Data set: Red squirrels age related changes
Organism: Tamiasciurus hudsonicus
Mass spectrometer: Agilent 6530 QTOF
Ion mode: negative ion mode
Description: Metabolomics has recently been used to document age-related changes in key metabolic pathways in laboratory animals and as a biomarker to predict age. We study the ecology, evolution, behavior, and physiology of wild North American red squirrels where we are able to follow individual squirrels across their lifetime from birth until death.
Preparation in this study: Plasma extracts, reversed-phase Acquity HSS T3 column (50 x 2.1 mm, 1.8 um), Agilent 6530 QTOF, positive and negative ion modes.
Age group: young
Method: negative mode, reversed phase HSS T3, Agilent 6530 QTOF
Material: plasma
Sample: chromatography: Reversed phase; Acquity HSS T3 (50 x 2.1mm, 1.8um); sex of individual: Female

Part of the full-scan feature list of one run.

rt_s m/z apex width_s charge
1311 199.170 1.9e5 3 1
1311 337.239 6.5e4 3 1
1311 267.158 3.7e4 3 1
1311 482.273 2.9e4 3 -
1311 318.070 2.5e4 3 -
1311 299.096 2.1e4 4 1
1311 421.329 1.7e4 3 1
1311 245.175 1.7e4 3 1
1311 483.283 1.2e4 3 1
1311 257.130 9.6e3 3 1
1311 320.068 9.0e3 4 -
1311 399.348 8.3e3 3 1
1311 716.488 1.8e4 3 1
1312 361.206 3.9e4 3 1
1312 120.996 2.8e4 3 1
1312 429.193 1.1e4 3 1
1312 531.262 9.5e3 3 1
1312 562.317 4.8e5 3 1
1312 552.287 6.2e4 3 1
1312 630.303 2.3e4 4 1
1312 526.314 1.5e4 4 1
1312 878.524 1.4e4 3 1
1312 397.181 8.3e3 4 1
1313 297.243 5.8e4 10 1
1314 538.317 3.2e5 3 1
1314 343.082 6.7e4 3 1
1314 528.287 4.3e4 4 1
1314 474.263 2.9e4 4 1
1314 606.303 1.3e4 3 1
1314 445.188 4.4e4 5 1
1314 894.518 2.6e4 4 1
1315 870.519 1.4e5 3 1
1315 377.201 5.3e5 4 1
1315 755.411 4.5e5 3 1
1315 136.992 3.7e5 4 1
1315 413.178 1.1e5 3 1
1315 477.126 6.7e4 3 1
1315 777.391 5.7e4 3 1
1315 496.100 2.0e4 3 1
1315 538.045 1.3e4 2 -
1315 540.040 1.3e4 2 1
1315 73.030 1.1e4 3 -
1316 435.159 1.6e4 5 1
1316 727.446 1.4e4 3 1
1316 842.554 9.3e3 3 1
1316 450.263 8.9e3 3 -
1317 349.239 1.5e5 3 1
1317 305.249 9.3e3 4 1
1317 431.283 1.3e4 4 1
1318 433.296 1.3e4 5 1
1320 554.303 9.2e4 4 1
1320 632.319 3.3e4 4 1
1320 249.150 1.7e4 4 1
1320 504.310 9.8e3 4 1
1321 564.332 7.7e5 3 1
1321 650.278 8.3e3 4 1
1322 995.611 9.4e3 3 1
1322 588.332 2.0e5 4 1
1322 476.279 1.4e5 3 1
1322 526.316 1.2e5 4 1
1322 337.239 2.1e4 3 1
1322 377.271 2.0e4 10 -
1322 516.287 1.8e4 4 1
1322 391.288 1.2e4 9 1
1322 317.213 1.0e4 3 1
1323 578.302 2.9e4 4 1
1323 612.330 1.8e4 4 1
1323 144.923 1.3e4 10 1
1323 656.317 8.8e3 4 1
1323 100.934 3.3e4 11 1
1324 500.279 9.2e4 3 1
1324 524.278 2.0e4 3 1
1325 469.317 8.5e3 3 1
1326 313.238 3.6e4 3 1
1326 297.243 3.3e4 3 1
1327 632.319 2.8e4 3 1
1327 554.303 9.2e4 5 1
1327 349.238 1.0e4 3 1
1327 650.277 8.2e3 5 1
1328 564.332 1.1e6 5 1
1328 504.310 1.3e4 6 1
1328 367.247 2.0e4 5 1
1329 299.260 5.0e5 4 1
1329 818.592 6.6e4 3 1
1329 955.710 2.0e4 2 1
1329 621.507 1.2e4 3 1
1329 842.591 1.4e4 3 1
1329 335.235 1.3e4 5 -
1330 476.280 5.0e5 4 1
1330 588.332 2.2e5 5 1
1330 578.303 1.6e4 5 1
1330 612.330 1.6e4 4 1
1330 500.280 2.4e5 3 1
1330 524.279 4.4e4 3 1
1330 995.611 3.5e4 4 1
1331 410.140 1.1e4 3 1
1331 971.611 1.7e4 3 1
1331 794.591 1.1e4 3 1
1331 547.255 9.4e3 4 1
1332 540.332 4.9e5 3 1
